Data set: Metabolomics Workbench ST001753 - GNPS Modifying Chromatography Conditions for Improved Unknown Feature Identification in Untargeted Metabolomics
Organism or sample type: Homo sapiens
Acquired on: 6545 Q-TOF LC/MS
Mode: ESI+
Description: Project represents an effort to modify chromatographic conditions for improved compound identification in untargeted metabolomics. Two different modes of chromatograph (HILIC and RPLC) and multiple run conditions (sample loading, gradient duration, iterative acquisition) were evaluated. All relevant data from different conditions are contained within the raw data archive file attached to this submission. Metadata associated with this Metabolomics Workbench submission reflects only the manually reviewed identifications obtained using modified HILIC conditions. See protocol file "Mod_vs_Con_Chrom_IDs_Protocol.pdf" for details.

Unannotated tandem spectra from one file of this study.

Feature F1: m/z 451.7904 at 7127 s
422.228, int 375
406.787, int 396
361.792, int 825
325.842, int 361
316.791, int 950
315.792, int 331
287.792, int 274
283.839, int 206
271.797, int 411
263.094, int 200
213.105, int 486
188.040, int 680
187.038, int 434
90.976, int 999

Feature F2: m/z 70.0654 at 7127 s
70.065, int 999
55.922, int 81
53.040, int 135
43.055, int 441
43.042, int 98
42.035, int 573
41.039, int 501

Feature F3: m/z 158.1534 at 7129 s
109.964, int 66
102.089, int 82
98.960, int 453
96.937, int 287
78.950, int 76
68.942, int 69
65.943, int 57
57.935, int 999
57.071, int 363
55.935, int 134
53.938, int 89
52.948, int 173
46.029, int 90
41.038, int 87

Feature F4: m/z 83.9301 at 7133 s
67.937, int 80
56.059, int 863
56.049, int 632
55.055, int 819
51.939, int 688
43.055, int 999
43.044, int 176
42.042, int 158
41.039, int 944

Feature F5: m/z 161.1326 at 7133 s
118.122, int 431
104.978, int 132
100.957, int 921
100.112, int 130
99.945, int 139
98.948, int 103
97.937, int 126
96.938, int 103
72.080, int 130
67.936, int 141
59.930, int 999
52.946, int 142
45.034, int 114
44.051, int 660

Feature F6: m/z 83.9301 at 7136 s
67.937, int 392
56.074, int 90
51.940, int 635
43.054, int 999
42.033, int 277
41.039, int 510
40.026, int 725

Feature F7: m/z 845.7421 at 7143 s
845.739, int 722
578.521, int 260
577.518, int 206
572.473, int 279
571.468, int 242
525.483, int 212
524.473, int 999
523.472, int 809
314.273, int 139
288.240, int 512
287.232, int 349
286.249, int 144
269.226, int 209
203.177, int 253

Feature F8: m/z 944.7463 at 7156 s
944.755, int 477
877.712, int 113
876.708, int 999
803.779, int 88
649.523, int 80
625.516, int 98
623.506, int 102
599.499, int 100
461.369, int 57
269.225, int 79
213.161, int 56
188.150, int 79
185.133, int 58
161.131, int 87

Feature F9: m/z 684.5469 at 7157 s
684.540, int 272
441.300, int 118
430.082, int 125
429.093, int 113
412.805, int 119
370.353, int 177
369.350, int 999
317.211, int 119
316.202, int 166
315.195, int 791
233.225, int 167
161.129, int 229
133.099, int 123
99.080, int 146

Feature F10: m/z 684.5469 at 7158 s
684.544, int 340
429.074, int 124
370.351, int 170
369.352, int 999
317.205, int 219
315.191, int 260
199.109, int 157
187.146, int 113
175.149, int 193
161.130, int 300
149.130, int 284
147.118, int 150
121.102, int 120
45.034, int 115

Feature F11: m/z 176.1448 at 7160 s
121.082, int 80
118.119, int 48
116.084, int 90
101.117, int 144
100.113, int 374
98.937, int 68
85.970, int 157
85.042, int 116
72.081, int 999
59.029, int 91

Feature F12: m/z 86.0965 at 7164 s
86.095, int 999
71.069, int 229
69.068, int 249
58.065, int 211
57.935, int 735
56.049, int 442
53.939, int 335
44.049, int 613
44.013, int 306
41.038, int 481

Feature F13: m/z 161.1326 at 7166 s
118.128, int 75
115.096, int 46
100.957, int 435
100.111, int 335
98.940, int 40
97.938, int 105
96.938, int 209
72.081, int 161
59.931, int 999
56.942, int 45
52.941, int 222
45.033, int 88
44.050, int 395

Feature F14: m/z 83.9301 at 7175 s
81.958, int 577
67.934, int 325
56.050, int 745
55.054, int 705
53.039, int 779
51.941, int 399
42.044, int 999
42.034, int 663
40.970, int 650
40.027, int 552

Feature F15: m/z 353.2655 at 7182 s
353.265, int 937
311.161, int 236
293.093, int 78
289.173, int 286
277.826, int 187
181.081, int 237
139.013, int 149
118.968, int 196
95.084, int 178
90.975, int 999
90.089, int 178
80.949, int 158
74.096, int 235
72.081, int 346

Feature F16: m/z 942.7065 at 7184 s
942.701, int 999
875.704, int 252
874.990, int 30
826.683, int 23
669.423, int 24
603.865, int 44
578.521, int 48
534.877, int 36
405.132, int 40
226.953, int 35
140.068, int 158
100.110, int 61
90.056, int 29
46.066, int 111

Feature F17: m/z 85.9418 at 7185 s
69.069, int 828
68.944, int 999
57.934, int 660
56.943, int 232
56.048, int 406
53.939, int 546
44.014, int 201
43.043, int 653
43.019, int 95
41.038, int 75
40.971, int 858

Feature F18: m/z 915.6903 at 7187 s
915.693, int 999
898.781, int 73
780.952, int 82
780.736, int 37
780.532, int 54
778.901, int 84
736.871, int 90
616.486, int 79
605.548, int 73
604.532, int 272
603.522, int 116
406.941, int 57
256.209, int 69
74.096, int 197

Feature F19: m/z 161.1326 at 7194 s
146.070, int 146
120.040, int 59
118.120, int 165
100.957, int 780
98.944, int 106
87.934, int 45
84.928, int 71
72.081, int 185
70.958, int 127
59.931, int 999
52.940, int 168
44.050, int 289

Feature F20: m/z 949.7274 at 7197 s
949.723, int 999
909.961, int 16
900.373, int 19
836.350, int 26
659.269, int 16
609.884, int 14
533.882, int 20
364.922, int 18
351.222, int 23
106.948, int 12
47.062, int 48
46.066, int 295

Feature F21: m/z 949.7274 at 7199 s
949.724, int 999
848.808, int 27
632.773, int 21
604.521, int 17
567.478, int 30
393.296, int 18
147.118, int 24
80.947, int 26
73.076, int 52
46.066, int 290

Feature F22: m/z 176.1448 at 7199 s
146.070, int 122
144.120, int 477
118.122, int 999
100.111, int 960
72.083, int 539
44.049, int 515
42.983, int 475

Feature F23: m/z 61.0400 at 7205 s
46.062, int 261
45.058, int 172
44.051, int 200
44.014, int 999

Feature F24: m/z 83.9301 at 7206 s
69.059, int 232
55.054, int 547
54.965, int 46
54.938, int 589
51.940, int 364
43.042, int 275
42.035, int 999
41.039, int 660

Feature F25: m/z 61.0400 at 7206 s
45.057, int 124
45.045, int 40
44.051, int 117
44.014, int 999

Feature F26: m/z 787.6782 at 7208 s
787.674, int 999
686.359, int 71
663.482, int 53
652.421, int 65
647.495, int 51
545.457, int 71
545.405, int 43
532.430, int 45
379.822, int 71
186.077, int 41
185.075, int 118
184.074, int 154
153.054, int 53
90.974, int 79

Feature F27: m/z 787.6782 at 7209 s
787.674, int 999
678.914, int 19
670.916, int 20
652.141, int 60
559.463, int 34
515.895, int 19
503.404, int 13
426.743, int 19
288.914, int 15
218.918, int 22
185.070, int 16
184.072, int 57
137.130, int 15
111.114, int 34

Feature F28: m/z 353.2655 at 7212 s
353.263, int 999
321.199, int 201
286.694, int 77
253.893, int 308
245.869, int 345
235.129, int 155
217.079, int 256
121.059, int 99
93.073, int 227
90.976, int 321
83.083, int 380
80.949, int 402
72.080, int 705
44.050, int 115

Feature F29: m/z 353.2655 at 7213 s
353.270, int 637
291.953, int 296
281.106, int 241
262.257, int 442
181.082, int 619
170.987, int 599
158.965, int 743
142.088, int 314
121.062, int 999
111.117, int 462
110.104, int 341
107.083, int 270
73.039, int 282
58.073, int 548

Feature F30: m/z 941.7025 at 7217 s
941.704, int 999
901.330, int 48
872.234, int 27
870.762, int 25
867.827, int 34
819.055, int 49
724.019, int 46
671.503, int 35
562.079, int 62
140.067, int 55
100.111, int 219
86.094, int 24
83.085, int 84
46.066, int 35

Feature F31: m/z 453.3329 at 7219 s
453.332, int 344
408.784, int 398
379.786, int 94
363.787, int 212
319.803, int 93
318.790, int 305
289.785, int 62
273.792, int 56
187.036, int 999
180.952, int 55
90.974, int 57

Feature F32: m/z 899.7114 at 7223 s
899.707, int 999
882.716, int 56
832.584, int 69
748.659, int 48
698.499, int 55
602.514, int 94
601.517, int 95
600.508, int 60
588.978, int 32
263.232, int 73
244.212, int 34
98.096, int 52
59.061, int 35
46.066, int 408

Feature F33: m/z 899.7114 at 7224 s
899.709, int 999
884.574, int 21
883.727, int 21
882.751, int 58
832.586, int 50
832.524, int 34
764.670, int 29
602.503, int 55
601.506, int 169
600.512, int 32
321.232, int 34
226.948, int 56
158.961, int 44
46.066, int 361

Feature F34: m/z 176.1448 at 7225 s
176.147, int 615
144.117, int 242
118.124, int 320
105.071, int 293
101.956, int 168
100.111, int 775
72.081, int 542
44.050, int 999

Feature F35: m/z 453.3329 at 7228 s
453.330, int 216
408.788, int 139
379.784, int 132
379.202, int 54
363.785, int 334
319.791, int 103
318.793, int 338
288.124, int 55
273.796, int 98
262.854, int 97
209.112, int 65
201.865, int 68
187.037, int 999
59.050, int 73

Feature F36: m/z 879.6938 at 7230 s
879.697, int 999
743.016, int 55
704.735, int 66
679.681, int 40
617.261, int 83
597.464, int 55
582.483, int 71
451.354, int 54
404.916, int 36
336.927, int 45
249.259, int 48
153.126, int 92
95.085, int 55
74.099, int 92

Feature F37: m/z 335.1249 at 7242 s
335.123, int 999
331.167, int 42
331.125, int 44
272.875, int 479
265.955, int 619
265.119, int 362
252.825, int 402
249.181, int 84
196.894, int 302
167.067, int 572
90.974, int 309
67.083, int 36
67.055, int 754
64.977, int 195

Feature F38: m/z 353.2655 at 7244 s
353.261, int 723
309.812, int 270
309.273, int 92
308.271, int 100
293.085, int 129
281.074, int 192
188.062, int 551
163.051, int 414
158.963, int 453
121.062, int 765
90.975, int 999
90.092, int 857
80.945, int 198
64.977, int 849

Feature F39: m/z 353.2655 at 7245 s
353.264, int 248
309.072, int 280
308.139, int 532
306.785, int 577
265.138, int 366
217.043, int 451
114.125, int 317
90.975, int 539
81.068, int 302
80.949, int 999
73.084, int 317
73.040, int 398
72.082, int 589
57.069, int 450

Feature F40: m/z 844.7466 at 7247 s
780.668, int 386
777.505, int 909
707.995, int 325
681.173, int 518
640.780, int 852
631.056, int 297
577.747, int 999
571.478, int 650
549.472, int 267
545.444, int 635
437.919, int 262
311.008, int 618
226.953, int 235
147.052, int 555

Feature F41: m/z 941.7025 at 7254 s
941.695, int 999
805.552, int 22
766.036, int 42
756.626, int 18
727.869, int 11
695.998, int 20
628.545, int 37
601.513, int 55
575.500, int 34
511.653, int 13
200.849, int 40
100.113, int 138
83.086, int 54
60.082, int 53

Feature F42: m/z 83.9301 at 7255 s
57.054, int 321
56.942, int 796
56.056, int 650
55.946, int 938
55.055, int 922
41.038, int 999

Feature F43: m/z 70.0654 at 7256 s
70.062, int 999
68.049, int 387
55.043, int 493
54.056, int 78
54.034, int 943
44.050, int 813
43.055, int 912
42.139, int 224
42.033, int 887

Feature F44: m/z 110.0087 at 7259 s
94.061, int 170
68.982, int 999
66.021, int 113
55.056, int 100

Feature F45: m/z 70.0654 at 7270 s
70.065, int 773
43.056, int 999
42.035, int 201

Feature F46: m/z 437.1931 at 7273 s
437.193, int 999
405.336, int 15
376.868, int 16
374.114, int 55
372.950, int 16
354.824, int 112
325.200, int 90
316.793, int 41
316.757, int 39
301.209, int 62
272.807, int 57
133.090, int 26
101.117, int 33
90.975, int 101

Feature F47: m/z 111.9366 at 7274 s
84.079, int 262
83.085, int 430
81.937, int 370
78.090, int 560
71.930, int 999
69.932, int 126
68.015, int 236
65.943, int 544

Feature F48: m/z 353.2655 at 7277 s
353.265, int 999
321.195, int 403
308.266, int 720
293.096, int 858
279.807, int 267
278.141, int 476
274.193, int 210
232.890, int 305
90.976, int 360
83.083, int 312
80.948, int 768
72.080, int 362
71.074, int 319
57.072, int 714

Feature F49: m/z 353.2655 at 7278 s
321.198, int 344
309.280, int 179
289.174, int 322
277.179, int 194
277.132, int 229
262.769, int 150
254.218, int 278
167.986, int 292
154.994, int 239
90.977, int 999
89.059, int 420
73.037, int 193
72.081, int 262
64.977, int 147

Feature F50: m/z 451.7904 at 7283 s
406.790, int 232
401.855, int 309
383.168, int 249
377.344, int 204
361.797, int 285
316.793, int 999
289.807, int 281
271.796, int 219
260.862, int 519
238.026, int 213
141.087, int 172
125.095, int 705
57.071, int 353
57.034, int 440

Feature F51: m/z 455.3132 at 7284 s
455.312, int 999
437.252, int 90
380.782, int 76
379.229, int 51
274.790, int 109
262.931, int 121
223.090, int 224
185.008, int 48
183.056, int 102
182.892, int 113
139.032, int 42
90.975, int 305
64.978, int 46
43.017, int 106

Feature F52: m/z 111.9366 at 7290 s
96.044, int 643
94.068, int 327
81.936, int 375
71.929, int 559
70.981, int 999

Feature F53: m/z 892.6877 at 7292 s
892.687, int 999
847.459, int 24
808.579, int 68
733.497, int 73
732.776, int 117
688.824, int 37
687.822, int 36
680.993, int 53
628.821, int 67
605.547, int 69
416.899, int 69
412.845, int 28
287.139, int 99
226.942, int 42

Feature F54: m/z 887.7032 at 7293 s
887.709, int 999
872.559, int 98
823.856, int 175
820.017, int 62
753.112, int 101
700.952, int 97
626.176, int 111
616.538, int 170
615.754, int 126
599.508, int 140
557.330, int 130
548.844, int 116
226.952, int 487
46.065, int 927

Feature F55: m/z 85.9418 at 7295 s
69.069, int 699
57.935, int 124
56.940, int 478
55.935, int 999
44.050, int 869
44.013, int 716
41.040, int 398

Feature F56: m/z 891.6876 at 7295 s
891.683, int 999
875.115, int 19
858.544, int 8
823.645, int 10
823.529, int 20
822.781, int 31
820.774, int 8
624.825, int 22
604.513, int 15
603.525, int 29
563.531, int 11
415.874, int 48
362.924, int 24
143.909, int 11

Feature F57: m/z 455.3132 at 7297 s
455.311, int 999
409.790, int 74
381.780, int 75
348.114, int 69
319.795, int 140
314.794, int 99
262.855, int 79
251.926, int 105
247.929, int 91
188.036, int 115
106.949, int 108
90.976, int 84
64.977, int 96
64.015, int 74

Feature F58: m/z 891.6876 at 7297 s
891.685, int 999
857.116, int 36
774.571, int 37
735.772, int 29
721.931, int 31
672.184, int 31
629.538, int 56
581.739, int 39
505.161, int 27
443.141, int 25
303.891, int 86
265.245, int 29
253.906, int 66
226.952, int 32

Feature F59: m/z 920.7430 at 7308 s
903.736, int 494
852.708, int 263
623.491, int 232
621.482, int 285
601.520, int 584
599.497, int 531
575.498, int 602
387.285, int 283
227.174, int 317
226.950, int 268
203.175, int 228
137.097, int 280
78.043, int 392
40.963, int 999

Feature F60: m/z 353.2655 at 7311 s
353.264, int 429
321.273, int 147
321.238, int 744
321.197, int 330
312.174, int 705
308.262, int 823
293.089, int 173
279.960, int 492
166.167, int 474
135.003, int 201
125.130, int 204
90.976, int 764
72.082, int 999
69.069, int 730

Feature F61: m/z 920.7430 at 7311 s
852.712, int 623
621.487, int 550
601.516, int 536
598.493, int 292
575.500, int 999
573.488, int 370
317.249, int 400
293.222, int 296
287.237, int 385
285.221, int 384
226.952, int 361
201.159, int 391
199.143, int 322
95.085, int 666

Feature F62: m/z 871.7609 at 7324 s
871.749, int 605
855.722, int 248
854.720, int 262
804.528, int 254
635.726, int 227
600.498, int 616
598.482, int 999
576.508, int 207
575.500, int 222
550.491, int 881
549.474, int 431
162.097, int 450
125.093, int 226
105.068, int 307

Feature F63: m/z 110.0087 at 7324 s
81.938, int 306
69.932, int 88
67.053, int 690
65.039, int 302
53.039, int 793
43.066, int 57
43.038, int 999

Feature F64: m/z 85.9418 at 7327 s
71.071, int 43
69.071, int 278
58.063, int 338
57.935, int 429
56.934, int 222
53.939, int 141
45.046, int 181
44.068, int 85
44.052, int 534
44.014, int 999
41.040, int 996
41.028, int 139
40.969, int 496

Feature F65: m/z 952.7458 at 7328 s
952.740, int 999
672.493, int 33
100.113, int 69
74.097, int 785
46.067, int 46

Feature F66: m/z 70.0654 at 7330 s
70.064, int 948
55.071, int 47
55.040, int 999
42.955, int 90
42.033, int 639

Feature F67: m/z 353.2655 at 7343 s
321.159, int 290
308.265, int 135
293.792, int 100
277.144, int 384
213.161, int 318
90.976, int 999
90.086, int 342
80.949, int 334
74.095, int 298
73.084, int 257
72.080, int 639

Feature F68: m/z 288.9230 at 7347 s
254.226, int 141
233.113, int 72
212.095, int 60
183.888, int 134
182.901, int 61
182.863, int 150
178.864, int 65
166.872, int 153
152.889, int 65
112.990, int 103
109.099, int 115
106.085, int 145
90.977, int 999
72.080, int 159

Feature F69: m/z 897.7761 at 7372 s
897.772, int 999
880.753, int 194
602.517, int 436
601.515, int 291
600.504, int 389
599.501, int 188
598.488, int 486
597.487, int 254
554.401, int 117
289.252, int 136
261.218, int 151
243.206, int 112
189.163, int 111
133.084, int 125

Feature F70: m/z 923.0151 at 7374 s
923.011, int 999
905.756, int 50
855.462, int 35
854.711, int 69
651.862, int 37
624.507, int 68
577.507, int 151
576.504, int 231
575.498, int 92
314.274, int 38
294.227, int 74
108.089, int 52
95.010, int 37
79.054, int 61

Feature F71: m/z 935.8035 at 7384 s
935.803, int 999
930.953, int 10
887.473, int 14
867.499, int 59
782.637, int 59
741.794, int 62
732.972, int 19
663.802, int 11
575.568, int 45
498.897, int 19
241.160, int 11
226.949, int 219
108.045, int 28
46.066, int 50

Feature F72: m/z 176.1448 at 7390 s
176.144, int 90
160.115, int 182
148.076, int 194
144.117, int 362
121.101, int 108
115.960, int 60
100.111, int 744
91.052, int 237
88.055, int 147
72.080, int 456
59.029, int 157
53.939, int 119
44.051, int 999

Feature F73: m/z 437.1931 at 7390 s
437.191, int 999
377.235, int 73
377.087, int 49
370.222, int 17
369.875, int 41
354.815, int 44
320.162, int 60
316.800, int 76
315.798, int 49
311.000, int 25
301.205, int 57
300.934, int 22
246.085, int 35
64.978, int 52

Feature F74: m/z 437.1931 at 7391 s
437.193, int 999
406.798, int 24
405.043, int 18
342.820, int 72
338.307, int 38
316.797, int 132
303.114, int 100
281.165, int 40
223.883, int 96
207.067, int 78
199.871, int 66
132.988, int 53
105.054, int 100
90.976, int 165

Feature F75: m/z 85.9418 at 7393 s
69.069, int 468
68.933, int 153
57.935, int 902
56.940, int 199
44.014, int 999
43.041, int 456
41.040, int 386
40.971, int 425

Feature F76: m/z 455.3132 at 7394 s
455.315, int 999
420.424, int 70
380.784, int 178
368.803, int 58
364.793, int 55
363.780, int 56
348.835, int 79
332.830, int 43
329.170, int 112
318.796, int 71
273.790, int 82
262.883, int 65
261.877, int 82
239.122, int 63

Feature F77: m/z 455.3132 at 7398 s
455.312, int 999
412.242, int 81
363.714, int 52
319.886, int 51
319.790, int 140
319.100, int 145
318.792, int 144
263.857, int 54
261.088, int 116
250.879, int 83
188.041, int 55
176.919, int 61
90.976, int 131
67.016, int 80

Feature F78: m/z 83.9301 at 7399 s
82.064, int 381
69.057, int 999
67.056, int 715
56.048, int 673
55.054, int 318
53.039, int 757
51.938, int 251
43.054, int 818
42.042, int 350
41.039, int 866

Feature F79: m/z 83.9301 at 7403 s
56.056, int 671
56.049, int 999
55.057, int 823
54.937, int 237
53.039, int 178
51.939, int 250
42.034, int 762

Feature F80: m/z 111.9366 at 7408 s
71.928, int 578
71.044, int 50
70.978, int 270
70.943, int 687
70.064, int 561
55.934, int 222
55.054, int 815
41.040, int 999

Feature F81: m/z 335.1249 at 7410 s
335.123, int 999
333.366, int 111
333.154, int 146
317.318, int 142
303.073, int 124
289.003, int 296
277.176, int 183
229.102, int 183
216.839, int 266
180.990, int 251
168.101, int 315
123.077, int 273
57.070, int 625

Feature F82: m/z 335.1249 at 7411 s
335.125, int 926
317.176, int 128
261.122, int 999
247.125, int 126
198.896, int 149
184.987, int 390
156.029, int 556
145.100, int 209
134.080, int 676

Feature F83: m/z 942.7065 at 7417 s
942.701, int 999
910.249, int 29
875.705, int 33
862.548, int 24
820.238, int 34
806.731, int 25
739.770, int 58
730.777, int 30
589.486, int 23
398.900, int 32
349.288, int 22
226.950, int 103
109.100, int 53
81.069, int 40

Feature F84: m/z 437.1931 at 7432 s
437.191, int 999
392.804, int 15
391.142, int 34
369.820, int 28
368.830, int 22
368.805, int 42
359.705, int 19
324.815, int 23
312.807, int 63
289.806, int 48
123.118, int 106
90.976, int 61
74.096, int 81
64.975, int 40

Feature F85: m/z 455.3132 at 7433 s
455.314, int 999
391.037, int 96
390.994, int 39
319.797, int 42
315.154, int 108
314.963, int 54
276.027, int 74
274.799, int 95
223.906, int 56
207.150, int 63
175.878, int 84
174.875, int 73
100.110, int 52
90.975, int 62

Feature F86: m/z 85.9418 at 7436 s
58.065, int 457
57.941, int 193
57.934, int 354
53.940, int 47
44.051, int 279
44.013, int 250
41.039, int 999

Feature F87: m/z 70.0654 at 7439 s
70.067, int 999
55.255, int 156
55.237, int 253
54.035, int 340
53.938, int 315
53.038, int 394
42.035, int 607

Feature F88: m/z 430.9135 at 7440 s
367.797, int 130
311.293, int 148
306.128, int 123
293.832, int 125
292.801, int 125
226.951, int 663
193.084, int 119
169.097, int 195
166.094, int 110
165.090, int 196
164.085, int 171
158.963, int 999
90.976, int 380
57.071, int 190

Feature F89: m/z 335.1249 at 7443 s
335.124, int 999
233.145, int 279
226.895, int 70
212.891, int 140
90.976, int 203
87.979, int 75

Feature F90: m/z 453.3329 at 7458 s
453.332, int 165
408.786, int 317
379.785, int 58
363.788, int 320
319.797, int 85
318.792, int 484
317.796, int 62
289.790, int 98
281.131, int 52
274.794, int 45
273.792, int 48
272.945, int 49
262.857, int 55
187.035, int 999

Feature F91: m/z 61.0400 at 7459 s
45.056, int 367
44.014, int 999
43.017, int 52
